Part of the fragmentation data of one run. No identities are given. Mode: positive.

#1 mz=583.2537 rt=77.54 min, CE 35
352.2372 2; 402.2937 16; 403.3967 4; 414.4738 1; 415.2958 2; 510.3891 2; 522.4928 3; 523.3666 7; 524.3502 4; 538.4955 2
539.3657 3; 547.5201 3; 548.2869 8; 549.3724 5; 553.3852 2; 554.4523 2; 565.2980 100; 566.3667 50; 567.5009 8; 568.3464 93
569.3021 37; 570.4150 3

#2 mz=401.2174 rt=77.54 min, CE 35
114.0076 5; 288.2247 100

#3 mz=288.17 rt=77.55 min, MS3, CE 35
85.9884 14; 97.8274 2; 111.9207 5; 116.9903 2; 131.0966 3; 135.0096 100; 138.1160 1; 145.0281 3; 152.0530 2; 161.0834 29
166.0327 3; 172.9023 4; 175.0594 7; 187.0925 1; 203.0305 34; 258.4715 2; 270.2237 4

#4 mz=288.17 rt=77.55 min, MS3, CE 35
85.8717 19; 97.9248 10; 111.9716 1; 117.1196 2; 131.1139 6; 134.9428 100; 138.0659 5; 144.8452 8; 152.0799 2; 161.0706 16
165.8462 3; 172.7866 2; 174.9122 5; 185.4088 4; 187.1006 2; 203.1467 32; 257.9965 3

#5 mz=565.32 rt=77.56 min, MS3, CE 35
384.2612 2; 397.1722 3; 398.5250 1; 505.4752 6; 506.5126 2; 519.4600 2; 521.5054 2; 522.7536 14; 523.3669 100; 524.2662 3
533.4598 1; 535.2509 2; 537.3557 15; 547.3500 19; 548.2946 6; 550.3065 69; 551.4407 3

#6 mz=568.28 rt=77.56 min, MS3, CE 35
481.3736 6; 495.3904 7; 509.3351 32; 510.3851 2; 539.2322 2; 540.3735 1; 550.3521 2; 553.2820 100; 554.3206 19

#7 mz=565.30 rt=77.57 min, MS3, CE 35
397.1693 3; 414.4497 1; 416.3095 3; 492.4496 4; 493.3784 2; 505.3990 3; 506.4786 3; 508.4314 2; 519.3315 4; 520.4941 2
521.8156 1; 523.3019 100; 524.4147 20; 530.4103 1; 533.6115 1; 535.3035 1; 537.3023 13; 538.3771 3; 547.2530 16; 548.4026 7
550.3294 74; 551.2789 23

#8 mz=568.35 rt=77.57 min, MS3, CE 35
481.3233 4; 482.4919 1; 495.3653 6; 496.4415 2; 509.3079 24; 510.4072 6; 539.3965 1; 540.3797 2; 550.3801 2; 553.3154 100
554.3694 31

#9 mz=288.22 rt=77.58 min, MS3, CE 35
86.0251 13; 102.8405 7; 111.8350 4; 117.1486 3; 131.0708 1; 135.0071 100; 144.9901 21; 146.9723 6; 151.9641 2; 161.0559 43
173.1642 1; 174.9014 11; 184.8779 2; 193.2959 10; 202.9811 58; 258.4118 1; 270.0137 4; 272.5950 3

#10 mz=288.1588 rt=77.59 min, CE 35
70.0707 2; 85.9452 12; 97.9746 3; 112.0085 1; 130.9767 4; 135.0110 100; 135.9882 1; 138.0507 4; 152.0844 4; 153.0304 2
161.0470 27; 165.9618 1; 175.0856 11; 203.0493 32; 258.3115 1; 270.2177 2

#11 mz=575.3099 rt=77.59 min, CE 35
288.2050 48; 289.1806 100; 290.2562 54; 359.3961 2; 378.0950 1; 433.8053 1; 451.3919 2; 452.7316 1; 463.9636 1; 481.1896 1
522.5916 2; 529.5475 2; 533.7433 1; 535.8228 1; 559.4344 4; 567.7400 3; 568.3551 3

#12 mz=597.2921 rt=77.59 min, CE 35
310.1624 100; 578.6264 1; 579.4516 2

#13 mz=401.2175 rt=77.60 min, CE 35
113.9355 6; 288.1896 100

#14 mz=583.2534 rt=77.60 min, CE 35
297.2393 3; 343.1233 1; 352.2830 2; 402.2303 17; 403.3135 5; 415.4445 2; 510.3669 3; 522.6707 2; 523.4409 7; 524.3213 3
537.6473 1; 539.4252 3; 547.4507 2; 548.3276 11; 549.4727 4; 553.4439 2; 554.3728 1; 565.3248 93; 566.3293 51; 568.3003 100
569.3288 35; 570.4318 4

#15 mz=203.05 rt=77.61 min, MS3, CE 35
81.1436 5; 134.9425 100; 145.0193 37; 155.1123 13; 161.0738 33; 172.9735 34; 175.0478 64

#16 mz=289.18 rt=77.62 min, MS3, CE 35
85.0750 18; 131.1286 10; 135.0396 100; 135.9145 88; 137.0325 4; 145.9944 13; 161.4670 26; 162.0955 69; 163.1364 7; 166.1206 19
174.0025 22; 175.1754 11; 175.9575 8; 203.1099 11; 203.9488 35

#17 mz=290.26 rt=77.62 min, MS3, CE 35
85.8948 19; 112.1042 23; 132.8580 50; 134.9861 60; 135.9283 78; 136.9413 100; 161.0281 65; 187.8493 17

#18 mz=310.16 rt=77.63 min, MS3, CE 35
251.0347 100

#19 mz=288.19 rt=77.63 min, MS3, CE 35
85.9336 15; 96.0078 1; 112.0838 3; 117.1842 3; 130.8606 6; 133.0565 1; 135.0188 100; 140.0303 1; 147.0418 2; 153.1919 2
161.0933 35; 175.0204 9; 187.1086 4; 199.5948 2; 203.0487 32; 270.2343 4

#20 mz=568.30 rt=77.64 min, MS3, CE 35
481.4592 5; 482.5196 1; 495.3069 5; 496.5082 2; 509.3442 28; 510.3458 7; 524.2154 1; 540.2920 1; 550.3038 3; 551.1912 1
553.2960 100; 554.4370 35

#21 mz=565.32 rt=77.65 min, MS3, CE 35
335.3615 1; 397.3608 2; 414.4299 1; 465.1987 1; 491.6367 1; 492.5942 2; 505.5941 4; 506.4434 3; 507.2033 1; 508.3187 2
521.4680 3; 522.6349 11; 523.3810 100; 524.4901 30; 535.2261 1; 536.0059 1; 537.3183 18; 538.3486 5; 547.2853 19; 548.3993 15
550.3317 69; 551.3950 33

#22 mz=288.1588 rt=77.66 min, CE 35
85.9963 15; 98.0875 4; 112.0285 2; 117.1083 1; 130.9637 2; 135.0064 100; 144.9812 5; 152.1291 2; 161.0306 22; 166.1755 1
173.1930 2; 175.0623 8; 185.1932 2; 186.9459 2; 203.0366 31; 270.2007 4

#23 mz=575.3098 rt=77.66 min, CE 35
288.3573 74; 289.2405 100; 290.1868 54; 432.8301 1; 434.1046 1; 447.3311 2; 448.3107 1; 451.2510 1; 459.3833 2; 464.0805 3
492.2094 1; 512.5107 2; 513.4818 3; 549.3791 2; 559.8865 2; 563.3469 2; 568.3003 1

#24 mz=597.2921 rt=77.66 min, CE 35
310.1734 100; 579.3516 2

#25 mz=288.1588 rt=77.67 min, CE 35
85.9427 24; 86.9991 12; 98.0722 8; 98.9270 4; 112.0184 5; 134.9428 93; 135.9270 100; 137.0365 38; 138.0208 4; 144.9440 4
153.0498 3; 161.0870 21; 162.0545 32; 163.0980 16; 167.0147 4; 173.8652 4; 175.0610 8; 188.1919 4; 202.9882 17; 204.0497 43
205.1227 21; 271.3298 5

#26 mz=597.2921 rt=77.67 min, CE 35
310.1845 100; 311.2390 33; 361.4292 1; 388.2189 1; 569.1105 1; 571.3207 2; 579.2527 1; 580.4059 2; 581.4194 3

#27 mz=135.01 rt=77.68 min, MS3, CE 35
73.4451 100

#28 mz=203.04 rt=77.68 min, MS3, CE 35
135.0522 100; 144.9061 10; 145.5767 3; 161.0956 18; 173.0057 50; 175.0106 14; 185.0116 26

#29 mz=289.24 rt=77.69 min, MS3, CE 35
83.8776 6; 85.9642 18; 86.9725 5; 98.1112 11; 112.0134 12; 112.9723 19; 125.2116 24; 135.0767 100; 135.9893 97; 136.9186 22
138.0335 21; 161.0583 14; 161.9443 72; 167.1280 16; 188.3104 23; 188.9525 21; 192.2826 18; 204.0854 46; 205.0070 41; 270.9100 15
271.6659 3

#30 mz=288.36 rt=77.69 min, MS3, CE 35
85.9459 18; 112.2000 13; 131.1599 19; 134.9430 100; 135.9752 51; 161.0832 25; 162.0392 4; 175.0695 17; 203.1562 4; 204.2381 19
223.6030 4; 270.2597 4

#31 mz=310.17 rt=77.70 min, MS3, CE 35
239.2314 100; 269.1801 72

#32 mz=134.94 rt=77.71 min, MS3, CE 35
70.8874 100

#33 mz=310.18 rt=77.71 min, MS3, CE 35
237.0410 100; 255.7114 56; 283.3593 71

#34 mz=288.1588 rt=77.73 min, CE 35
83.9720 1; 85.9342 20; 98.0038 5; 112.0248 4; 116.8975 3; 130.9540 3; 134.9539 100; 138.1019 3; 140.1604 2; 144.9789 2
152.1061 4; 153.0218 2; 161.0449 27; 166.1489 3; 173.0055 3; 175.0436 10; 187.1137 3; 203.0798 37; 258.2210 1; 270.2495 2

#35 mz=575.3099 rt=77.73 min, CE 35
204.1689 1; 205.0531 2; 254.1515 1; 288.1958 74; 289.2411 100; 290.1458 53; 418.8370 3; 475.5188 1; 503.0806 1; 513.5627 2
517.1575 5; 535.4844 1; 542.6516 1; 550.1910 1; 559.3408 2; 567.6805 1; 568.6286 4; 570.4982 2

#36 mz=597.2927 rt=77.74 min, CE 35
310.1601 100; 579.2870 1

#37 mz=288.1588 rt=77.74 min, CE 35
86.0431 21; 87.0153 13; 99.0322 4; 134.9547 88; 135.9222 100; 136.9624 41; 138.0509 4; 144.9888 5; 146.0822 7; 152.9770 5
154.0189 4; 161.0313 20; 162.0616 30; 162.9852 18; 167.0829 4; 175.1250 5; 176.0783 13; 177.0649 4; 203.0035 20; 204.0177 43
205.0408 33; 272.2486 6

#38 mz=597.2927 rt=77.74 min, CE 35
310.1604 100; 311.1992 24; 571.4572 1; 579.3190 7; 580.3171 2; 581.3901 1

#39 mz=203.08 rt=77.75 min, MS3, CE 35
116.9766 12; 134.9263 100; 142.9087 10; 144.9968 18; 160.9907 21; 173.0518 85; 174.8796 94; 185.0128 27

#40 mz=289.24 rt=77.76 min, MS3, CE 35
86.1697 18; 97.9727 27; 98.8113 22; 130.9746 6; 135.0092 100; 135.9629 44; 160.9613 12; 161.8889 67; 189.1529 19; 204.1273 8
204.9717 13

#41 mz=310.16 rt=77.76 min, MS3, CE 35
196.1078 100

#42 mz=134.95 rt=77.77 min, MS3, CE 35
79.0326 100

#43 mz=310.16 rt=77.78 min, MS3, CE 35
264.6251 100

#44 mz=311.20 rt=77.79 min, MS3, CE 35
166.8517 100

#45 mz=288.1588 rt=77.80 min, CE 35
85.8641 20; 87.0411 10; 98.0056 3; 111.9967 3; 112.9534 5; 134.9570 82; 135.9518 100; 136.9882 34; 138.0103 4; 145.0818 4
153.1559 3; 161.0309 11; 161.9838 22; 163.0293 12; 167.0749 5; 175.0313 7; 176.0713 13; 177.1116 6; 203.2363 13; 204.1387 37
205.0099 16; 272.1207 7

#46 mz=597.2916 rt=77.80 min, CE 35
310.1659 100; 311.2395 27; 539.7410 1; 568.6270 1; 571.5731 1; 579.3162 6; 580.3251 3; 581.3874 1

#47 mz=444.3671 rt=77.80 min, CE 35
139.1592 10; 144.9781 63; 157.0919 15; 163.0880 19; 181.1512 9; 227.0852 11; 247.2603 32; 255.2289 22; 265.2761 67; 268.9822 20
282.9604 12; 297.1807 10; 311.3760 14; 325.2049 17; 367.2149 36; 370.2362 11; 374.6799 10; 384.3875 9; 385.2673 100; 388.2391 9
426.1326 8; 427.1423 22

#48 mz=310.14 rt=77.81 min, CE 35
114.8719 24; 163.1317 15; 166.1799 21; 199.1717 7; 225.0710 17; 267.0486 15; 280.2806 47; 290.7261 89; 295.1873 100; 296.1053 17
301.2201 7

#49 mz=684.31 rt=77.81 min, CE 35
288.3445 1; 310.1706 13; 326.0930 1; 397.1950 100; 570.7714 1; 594.6105 1; 595.4546 1; 599.6649 1; 647.4858 2; 665.5873 4
667.2455 2

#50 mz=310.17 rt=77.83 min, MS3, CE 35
229.8722 19; 272.2948 23; 283.2474 100

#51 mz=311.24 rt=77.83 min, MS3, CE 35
236.6579 58; 239.1952 100

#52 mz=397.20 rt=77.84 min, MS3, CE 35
175.9247 5; 184.0205 6; 197.7657 5; 201.2440 3; 216.0046 100; 217.0596 34; 256.7762 16; 270.9246 4; 324.0047 8; 333.1341 2
365.3109 2; 382.3257 15

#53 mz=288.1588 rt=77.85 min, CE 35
85.9429 15; 86.8999 2; 98.0366 3; 112.0176 4; 116.9292 2; 130.9418 3; 134.9608 100; 136.0032 15; 138.0674 3; 144.9607 2
152.1018 3; 161.0216 25; 162.0639 6; 166.1697 2; 172.9165 3; 175.0851 9; 176.0612 2; 203.0364 27; 204.0619 7; 258.2440 2
270.2861 2; 271.2867 2

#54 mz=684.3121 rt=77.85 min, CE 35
310.1483 9; 368.8650 1; 397.1795 100; 665.6740 2; 666.5410 2

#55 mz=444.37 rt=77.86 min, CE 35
135.1359 16; 144.1470 20; 145.0692 56; 149.0821 10; 153.1018 20; 156.9061 16; 165.1404 7; 167.1046 9; 195.1610 9; 204.1514 7
223.1117 14; 241.0576 24; 247.2037 94; 255.2126 29; 269.1642 33; 283.2308 75; 297.1781 27; 311.3576 17; 367.3386 100; 385.2134 91
412.2734 18; 426.2693 28

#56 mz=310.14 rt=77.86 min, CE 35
111.9198 55; 129.0503 17; 165.0262 32; 181.1327 57; 184.9257 19; 220.8865 34; 222.7531 72; 228.2157 21; 251.1096 60; 252.1208 51
265.8905 62; 283.2664 57; 291.2016 62; 292.3254 100; 301.1845 36

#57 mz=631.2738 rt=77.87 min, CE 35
287.1233 1; 333.2808 2; 419.4351 2; 432.1152 5; 434.2357 8; 581.3278 48; 589.6463 3; 595.0302 1; 595.9055 1; 599.3150 65
613.1909 100

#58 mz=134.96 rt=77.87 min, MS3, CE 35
107.9148 100

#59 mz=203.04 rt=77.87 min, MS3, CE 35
116.9744 6; 130.9921 4; 135.0263 100; 144.9418 28; 160.0274 1; 160.9105 19; 172.9535 80; 174.9657 60; 185.0439 19

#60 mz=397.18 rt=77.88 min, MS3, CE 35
109.6791 4; 144.1330 1; 172.9369 4; 175.1445 5; 176.0089 7; 201.0356 7; 203.0600 7; 213.0229 2; 214.1036 5; 216.0253 100
216.9430 39; 324.2328 2; 349.2030 8; 351.1529 4; 358.9677 1; 367.1275 2; 382.2978 5

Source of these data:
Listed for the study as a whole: food metagenome, blank sample
Mass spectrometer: LTQ-FT (Thermo Fisher Scientific)
Run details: food: Pork sausage Vienna; organism: food metagenome
Data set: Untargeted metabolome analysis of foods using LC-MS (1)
